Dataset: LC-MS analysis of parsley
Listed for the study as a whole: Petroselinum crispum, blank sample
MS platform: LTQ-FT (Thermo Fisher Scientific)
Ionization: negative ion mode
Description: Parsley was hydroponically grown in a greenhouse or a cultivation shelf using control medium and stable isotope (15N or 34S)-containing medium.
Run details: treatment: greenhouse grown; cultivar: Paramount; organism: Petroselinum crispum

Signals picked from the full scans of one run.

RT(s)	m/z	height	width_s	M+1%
2817	1289.3044	5.5e4	13	82
2817	1223.3036	5.2e4	11	152
2817	526.2180	3.5e4	35	-
2817	721.3676	2.2e4	17	33
2817	1172.8088	2.2e4	13	-
2817	552.5272	2.1e4	13	-
2817	1405.3555	1.9e4	11	62
2817	639.1409	1.8e4	11	-
2820	963.2774	8.6e4	18	42
2822	1469.3832	3.4e4	20	136
2822	629.1280	2.9e4	22	25
2822	1381.2688	2.4e4	30	-
2822	613.9180	2.4e4	46	-
2824	593.1334	3.7e4	30	22
2824	841.4068	3.5e4	26	46
2824	1187.8118	3.0e4	20	-
2826	656.1466	6.4e4	18	37
2826	299.0564	6.0e4	24	23
2826	581.6083	4.0e4	37	-
2826	565.3233	3.6e4	16	30
2829	581.6219	3.6e4	16	-
2829	639.1408	2.3e4	13	29
2829	581.6339	2.1e4	9	-
2831	1009.3195	6.4e4	26	49
2831	623.2552	3.6e4	15	31
2831	526.2307	3.5e4	35	-
2831	613.9342	2.5e4	13	-
2831	1173.3094	1.9e4	13	-
2831	1019.3038	1.8e4	18	56
2833	1011.3358	4.4e4	22	48
2833	621.2400	3.3e4	13	22
2833	697.1619	2.1e4	35	35
2833	1051.3673	2.1e4	22	56
2833	1207.3738	1.9e4	13	67
2833	575.2351	1.8e4	11	-
2835	633.1826	3.9e4	17	33
2835	767.3704	2.1e4	24	40
2835	567.3392	1.8e4	20	-
2837	547.2799	5.3e4	15	20
2837	783.3652	3.2e4	26	44
2837	581.5952	2.9e4	15	-
2837	1041.2526	2.0e4	12	53
2837	1043.3616	2.0e4	12	-
2837	447.0936	1.9e4	15	-
2839	899.4135	6.7e4	11	48
2839	417.2134	5.3e4	12	24
2839	971.4347	2.5e4	12	47
2839	791.2764	1.9e4	19	-
2842	911.4135	9.0e4	13	45
2842	564.1444	7.9e4	60	17
2842	533.0942	5.7e4	15	32
2842	623.1618	4.2e4	29	34
2842	855.3875	2.7e4	22	44
2842	641.1720	2.3e4	8	28
2842	835.3610	2.2e4	15	51
2842	1001.4452	2.2e4	29	-
2844	489.1044	6.2e4	15	22
2844	1127.2532	3.9e4	29	55
2844	801.4131	3.6e4	11	39
2844	526.2232	2.8e4	17	-
2844	781.1831	2.6e4	15	-
2844	1055.3626	2.6e4	17	61
2844	1129.3629	2.2e4	11	58
2844	877.4079	1.9e4	15	35
2844	736.7080	1.9e4	19	-
2846	1049.2427	6.2e4	15	52
2846	519.2089	3.0e4	15	-
2846	552.5407	2.1e4	35	-
2848	1141.3631	7.4e4	13	62
2848	581.6258	3.6e4	15	-
2848	1123.3513	2.8e4	15	49
2848	613.9380	2.5e4	17	-
2848	1183.2436	1.8e4	13	-
2848	475.1250	1.8e4	21	-
2851	699.3444	5.8e4	15	40
2851	1256.2896	3.2e4	11	61
2851	593.2817	2.8e4	30	22
2851	1256.7923	2.2e4	13	89
2851	1197.4271	2.0e4	11	44
2851	581.6350	2.0e4	15	-
2851	1271.2949	1.7e4	11	143
2853	1299.7906	6.9e4	11	41
2853	974.2161	5.3e4	13	109
2853	1107.3569	4.1e4	13	65
2853	269.0460	2.5e4	26	-
2853	1125.2740	2.5e4	15	64
2853	480.4607	2.1e4	45	-
2853	931.2151	2.1e4	10	94
2853	801.2617	2.0e4	19	-
2853	552.5241	1.9e4	9	-
2853	413.2184	1.8e4	21	-
2855	1067.3268	6.3e4	15	51
2855	526.2120	3.1e4	12	-
2855	975.1887	2.3e4	15	59
2855	1381.2584	2.1e4	8	-
2857	599.2562	4.4e4	14	26
2857	661.2516	4.3e4	17	39
2857	1003.4613	3.0e4	28	54
2859	1099.2215	3.0e4	15	45
2859	781.3495	2.6e4	19	50
2859	791.2406	2.4e4	12	-
2859	677.2662	2.2e4	28	43
2859	1345.2954	2.2e4	12	65
2859	373.1871	2.1e4	21	-
2859	487.1824	2.0e4	15	-
2861	591.2661	7.8e4	13	26
2861	487.1461	7.0e4	19	18
2861	477.1042	6.4e4	28	19
2861	623.2559	4.5e4	13	28
2861	325.0391	4.4e4	24	15
2861	841.2050	2.0e4	15	-
2861	245.0824	1.9e4	11	-
2863	569.3546	3.0e4	15	27
2865	821.2508	5.1e4	13	43
2865	575.2714	3.2e4	15	30
2865	1041.3089	2.8e4	13	49
2865	531.2817	2.6e4	13	-
2865	531.1725	2.5e4	20	-
2867	898.3628	9.6e4	11	47
2870	929.4237	7.7e4	28	43
2870	529.1392	2.9e4	15	-
2870	881.1773	2.0e4	13	38
2872	1025.2566	3.2e4	15	54
2872	551.2715	2.3e4	13	-
2872	1009.3185	1.9e4	15	45
2874	581.5757	2.7e4	13	-
2874	909.2086	2.5e4	13	45
2874	526.1850	2.4e4	9	-
2874	613.8842	1.8e4	15	-
2874	661.2707	1.8e4	23	-
2876	415.1613	5.3e4	17	24
2876	995.2463	4.6e4	17	50
2876	853.3716	3.7e4	19	33
2876	979.3092	3.1e4	17	54
2876	549.1831	2.9e4	15	31
2876	785.3442	1.9e4	15	-
2876	756.1726	1.8e4	22	86
2878	831.3290	5.5e4	15	48
2878	417.1769	4.9e4	19	23
2878	903.2566	3.8e4	13	44
2878	671.2557	3.1e4	15	37
2878	479.2138	3.1e4	12	-
2878	1109.3883	2.0e4	10	-
2880	445.2082	4.8e4	13	23
2880	899.3190	4.3e4	10	44
2880	927.4088	3.2e4	24	48
2880	1111.2578	2.7e4	10	60
2880	861.3764	2.5e4	15	-
2880	427.1614	2.1e4	15	-
2880	887.3187	2.1e4	17	51
2880	849.2858	1.9e4	17	37
2882	679.1519	8.9e4	11	33
2882	559.1676	6.7e4	13	36
2882	635.1621	5.2e4	13	32
2882	669.2401	4.7e4	15	34
2882	883.3812	4.0e4	11	53
2882	681.3710	2.6e4	14	45
2882	473.1670	2.5e4	15	-
2882	373.1871	2.1e4	18	-
2884	1095.3573	6.1e4	12	50
2884	519.2089	4.8e4	11	27
2884	865.6965	3.8e4	9	54
2884	1190.2697	3.3e4	9	157
2884	650.0369	2.9e4	11	-
2884	931.2155	2.5e4	12	70
2884	480.4644	2.1e4	13	-
2884	913.4291	1.9e4	8	-
2887	721.1262	4.8e4	14	40
2887	545.1308	4.7e4	10	-
2887	1329.2990	4.5e4	12	60
2887	1123.3524	3.1e4	10	52
2887	1256.2992	2.8e4	23	65
2887	605.1672	2.7e4	48	47
2887	1063.2948	2.7e4	17	40
2887	1173.3335	2.1e4	12	-
2887	687.2497	1.9e4	14	-
2887	605.1242	1.8e4	14	39
2889	526.2005	3.7e4	18	-
2889	1093.3423	3.1e4	15	68
2889	613.9015	2.8e4	18	-
2889	465.1983	2.1e4	12	-
2892	974.6819	3.3e4	44	-
2892	1004.5762	2.2e4	43	-
2892	1302.8045	1.9e4	13	-
2894	1300.9636	3.2e4	37	-
2894	581.6288	2.0e4	17	-
2894	1343.8982	1.9e4	62	-
2897	581.6061	6.3e4	44	-
2897	526.2161	6.2e4	25	-
2897	613.9138	4.5e4	21	-
2897	690.6541	4.3e4	42	-
2897	480.4588	4.2e4	37	-
2897	736.6936	4.0e4	12	-
2897	552.5264	3.6e4	37	-
2897	1105.0291	3.0e4	17	-
2897	442.0226	2.9e4	30	-
2897	409.2794	2.4e4	23	-
2897	789.3154	2.2e4	30	-
2897	615.7983	2.2e4	122	-
2897	381.0559	2.1e4	34	-
2897	502.2966	2.0e4	17	-
2897	356.4711	2.0e4	30	-
2899	747.0944	3.8e4	96	-
2899	561.1997	3.5e4	122	-
2899	675.7561	3.0e4	81	-
2899	1299.6979	2.8e4	19	65
2899	610.5707	2.7e4	122	-
2899	483.7259	2.3e4	122	-
2899	483.0762	2.1e4	96	-
2899	674.4888	2.1e4	118	-
2899	482.4279	1.9e4	54	-
2901	581.5771	5.5e4	7	-
2901	750.2114	4.9e4	98	-
2901	517.7207	4.8e4	122	-
2901	649.9938	4.7e4	17	-
2901	967.4317	4.5e4	98	-
2901	562.9567	4.3e4	126	-
2901	959.6867	4.1e4	122	-
2901	748.6497	3.6e4	122	-
2901	613.8853	3.1e4	11	-
2901	736.6555	2.8e4	25	-
2901	847.0768	2.6e4	100	-
2901	479.8534	2.2e4	94	-
2901	482.1047	2.2e4	122	-
2901	966.1316	2.1e4	78	-
2901	845.0862	2.1e4	98	-
2901	519.5906	1.9e4	79	52
2904	1299.3479	5.5e4	34	54
2904	1255.3022	4.9e4	37	64
2904	581.5959	4.5e4	13	-
2904	526.2024	4.4e4	9	-
2904	650.0109	3.4e4	29	-
2904	736.6785	3.2e4	13	-
2904	480.4463	3.1e4	11	-
2904	613.9030	3.0e4	30	-
2904	552.5113	2.6e4	44	-
2904	480.4517	2.5e4	34	-
2904	1125.8859	2.4e4	74	-
2904	442.0111	2.4e4	27	-
2904	409.2708	2.0e4	9	-
2904	1302.2075	1.9e4	27	-
2904	1299.1275	1.8e4	32	58
2906	839.1703	2.4e4	120	-
2906	552.5169	2.4e4	25	-
2906	840.1505	1.8e4	70	-
2908	650.1247	5.2e4	22	-
2908	1302.2368	2.8e4	22	-
2908	518.4672	2.1e4	114	-
2908	841.1334	2.1e4	56	-
2908	520.7190	2.0e4	72	-
2908	502.2992	1.9e4	15	-
2908	409.2825	1.8e4	32	-
2909	613.9185	4.1e4	32	-
2909	850.0310	2.8e4	51	-
2909	1299.5613	2.3e4	22	-
2912	581.5838	6.2e4	9	-
2912	526.1914	6.1e4	20	-
2912	650.0022	5.2e4	11	-
2912	480.4376	4.2e4	17	-
2912	613.8917	4.1e4	20	-
2912	690.6215	3.4e4	6	-
2912	552.5006	3.4e4	15	-
2912	1104.9856	3.1e4	15	-
2912	409.2631	2.4e4	15	-
2912	502.2743	2.0e4	27	-
2912	789.2896	1.8e4	15	-
2914	1299.7271	8.6e4	37	35
2914	473.1671	2.5e4	15	-
2914	567.3392	2.2e4	29	-
2916	1093.3428	4.5e4	19	39
2916	489.1984	3.6e4	17	-
2916	443.1929	2.7e4	16	-
2919	635.3325	2.8e4	15	34
2919	1348.9361	2.2e4	55	-
2919	712.1367	1.8e4	29	-
2921	785.3449	5.7e4	14	31
2921	480.4730	3.6e4	17	-
2921	606.1412	2.0e4	19	-
2921	1019.3408	2.0e4	17	-
2921	1354.0163	2.0e4	62	-
2921	1111.2586	2.0e4	33	64
2924	581.6179	6.0e4	19	-
2924	650.0416	5.0e4	19	-
2924	690.6683	4.1e4	19	-
2924	480.4672	3.9e4	22	-
2924	736.7116	3.5e4	19	-
2924	1105.0509	3.0e4	17	-
2924	269.0460	2.9e4	21	-
2924	747.1199	2.6e4	10	-
2924	649.1097	2.6e4	39	-
2924	831.2201	2.4e4	48	32
2924	409.2877	2.0e4	22	-
2926	526.2248	4.9e4	35	-
2926	1381.2940	4.1e4	24	-
2926	613.9293	3.9e4	17	-
2926	523.1827	3.0e4	17	-
2926	1127.6510	2.9e4	124	-
2926	929.4244	2.8e4	19	70
2926	850.0462	2.6e4	28	-
2926	613.2506	2.5e4	14	-
2926	1183.2437	2.4e4	12	-
2926	1004.5955	2.4e4	22	-
2928	526.2307	5.4e4	17	-
2928	777.2243	4.6e4	12	-
2928	695.3493	4.5e4	17	36
2928	1141.3631	4.1e4	9	-
2928	1120.6233	3.7e4	126	-
2928	552.5403	3.2e4	17	-
2928	533.0945	3.1e4	12	-
2928	442.0345	2.8e4	19	-
2928	783.1620	2.1e4	19	-
2928	489.1045	1.9e4	9	-
2931	491.2139	8.6e4	14	20
2931	719.1834	7.6e4	18	47
2931	1209.3538	3.6e4	12	-
2931	1122.3721	3.1e4	126	-
2931	1213.2550	2.7e4	9	63
2933	1171.3751	3.3e4	12	-
2933	675.1939	1.9e4	16	-
2935	581.6282	5.5e4	12	-
2935	526.2376	5.2e4	21	-
2935	650.0552	4.6e4	14	-
2935	736.7270	3.5e4	12	-
2935	690.6839	3.1e4	18	-
2935	552.5471	2.9e4	14	-
2935	442.0399	2.3e4	16	-
2935	409.2975	2.0e4	21	-
2935	502.3155	1.8e4	26	-
2938	581.6351	4.0e4	16	-
2938	650.0626	3.5e4	12	-
2938	638.1710	3.1e4	28	-
2938	613.9476	2.7e4	12	-
2938	552.5544	2.2e4	26	-
2938	1399.3406	2.1e4	12	69
2940	1141.2702	6.9e4	16	61
2940	831.3299	4.1e4	16	32
2940	417.1772	3.3e4	16	-
2940	415.1617	3.0e4	19	24
2942	679.1336	8.0e4	47	-
2942	371.1717	7.4e4	19	16
2942	742.1474	2.1e4	12	-
2942	969.2795	1.8e4	21	-
2945	1123.3531	2.7e4	16	-
2945	1105.0410	2.4e4	31	-
2947	679.3580	6.4e4	14	26
2947	1135.3533	4.9e4	18	65
2947	1305.4685	4.6e4	21	76
2947	551.1991	3.2e4	28	-
2947	1375.3051	2.4e4	12	41
2949	505.1932	2.9e4	12	-
2949	411.2031	2.2e4	12	-
2949	1185.3546	2.2e4	12	62
2949	135.8332	1.8e4	13	-
2952	545.1884	4.3e4	15	31
2952	1179.3433	3.7e4	15	52
2952	736.7011	2.7e4	26	-
2952	499.1822	2.4e4	15	-
2956	679.1720	4.4e4	39	-
2956	581.5930	4.1e4	25	-
2956	650.0139	3.8e4	18	-
2956	526.2038	3.7e4	22	-
2956	613.9017	3.0e4	27	-
2956	679.1173	2.9e4	36	-
2956	480.4487	2.9e4	29	-
2956	1359.3743	2.2e4	29	69
2963	565.1569	7.6e4	15	25
2963	1364.3276	2.8e4	39	-
2963	1245.3173	2.6e4	10	65
2965	875.3563	5.7e4	12	46
2965	493.2294	5.7e4	12	27
2965	1127.3827	4.7e4	14	69
2965	299.0566	4.3e4	40	-
2965	447.2240	3.9e4	14	-
2965	1123.3517	3.8e4	15	70
2965	567.3390	2.7e4	15	-
2965	993.2896	2.6e4	14	47
2965	1201.4915	2.0e4	12	47
2967	1125.3678	6.0e4	14	46
2967	581.6073	5.6e4	14	-
2967	526.2177	5.2e4	17	-
2967	650.0261	4.6e4	24	-
2967	480.4606	3.8e4	19	-
2967	613.9148	3.7e4	21	-
2967	736.6918	3.2e4	24	-
2967	552.5278	3.2e4	19	-
2967	690.6498	3.1e4	63	-
2967	871.3245	3.1e4	14	51
2967	442.0237	2.6e4	15	-
2967	1105.0195	2.6e4	29	-
2967	181.0715	2.4e4	118	-
2967	850.0291	2.1e4	24	-
2967	409.2811	1.9e4	22	-
2967	1004.5670	1.8e4	56	-
2967	1283.3892	1.8e4	11	-
2969	427.1250	8.8e4	19	-
2969	873.3406	6.1e4	13	51
2969	445.2083	4.2e4	17	-
2969	179.0711	3.5e4	19	-
2969	179.0717	3.1e4	17	-
2969	1381.2568	3.1e4	56	-
